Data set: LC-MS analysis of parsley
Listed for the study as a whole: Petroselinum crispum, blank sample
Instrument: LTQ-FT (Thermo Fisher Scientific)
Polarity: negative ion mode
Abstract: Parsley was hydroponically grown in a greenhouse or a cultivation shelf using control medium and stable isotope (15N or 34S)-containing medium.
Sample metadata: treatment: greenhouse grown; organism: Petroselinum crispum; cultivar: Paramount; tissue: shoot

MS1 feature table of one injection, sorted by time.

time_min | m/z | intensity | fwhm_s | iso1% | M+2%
27.85 | 887.251 | 3.2e4 | 22 | 41 | 10
27.85 | 461.130 | 2.0e4 | 38 | 22 | -
27.89 | 807.295 | 4.9e4 | 20 | 34 | 6
28.01 | 327.130 | 4.9e4 | 14 | 10 | -
28.01 | 361.114 | 1.9e4 | 10 | 16 | -
28.17 | 887.251 | 7.0e4 | 11 | 37 | -
28.17 | 891.279 | 5.1e4 | 13 | 37 | 7
28.17 | 681.173 | 4.1e4 | 11 | 23 | -
28.17 | 237.044 | 1.8e4 | 16 | - | -
28.17 | 805.280 | 1.8e4 | 11 | 29 | -
28.27 | 311.135 | 2.6e4 | 16 | 14 | -
28.48 | 517.159 | 7.8e4 | 12 | 15 | 3
28.48 | 539.198 | 6.0e4 | 27 | - | -
28.52 | 407.156 | 7.9e4 | 12 | 16 | -
28.52 | 361.151 | 2.6e4 | 15 | 18 | -
28.52 | 401.167 | 2.2e4 | 25 | - | -
28.52 | 441.162 | 1.9e4 | 17 | - | -
28.52 | 535.167 | 1.8e4 | 17 | 23 | -
28.56 | 421.135 | 3.6e4 | 15 | 16 | -
28.60 | 461.130 | 3.2e4 | 13 | 16 | -
28.69 | 423.060 | 8.8e4 | 45 | 16 | 4
28.69 | 481.193 | 5.5e4 | 15 | 20 | -
28.69 | 541.214 | 2.6e4 | 43 | 23 | 7
28.77 | 493.156 | 9.3e4 | 15 | 19 | 2
28.77 | 565.177 | 4.3e4 | 15 | 27 | -
28.77 | 399.151 | 2.4e4 | 12 | - | -
28.85 | 401.166 | 4.4e4 | 12 | 17 | -
28.85 | 459.172 | 3.2e4 | 15 | 18 | -
28.85 | 413.167 | 2.3e4 | 15 | 14 | -
28.89 | 323.135 | 1.9e4 | 18 | 17 | -
28.98 | 539.198 | 9.4e4 | 13 | 21 | 3
28.98 | 381.177 | 4.8e4 | 15 | 13 | -
28.98 | 493.193 | 2.2e4 | 13 | 31 | -
28.98 | 611.219 | 1.8e4 | 15 | 28 | -
29.02 | 363.166 | 3.1e4 | 38 | - | -
29.02 | 464.098 | 1.8e4 | 28 | 17 | -
29.10 | 331.067 | 1.8e4 | 15 | 17 | -
29.15 | 399.151 | 8.1e4 | 15 | 11 | -
29.15 | 353.145 | 7.2e4 | 15 | 13 | -
29.15 | 553.177 | 3.0e4 | 20 | 22 | -
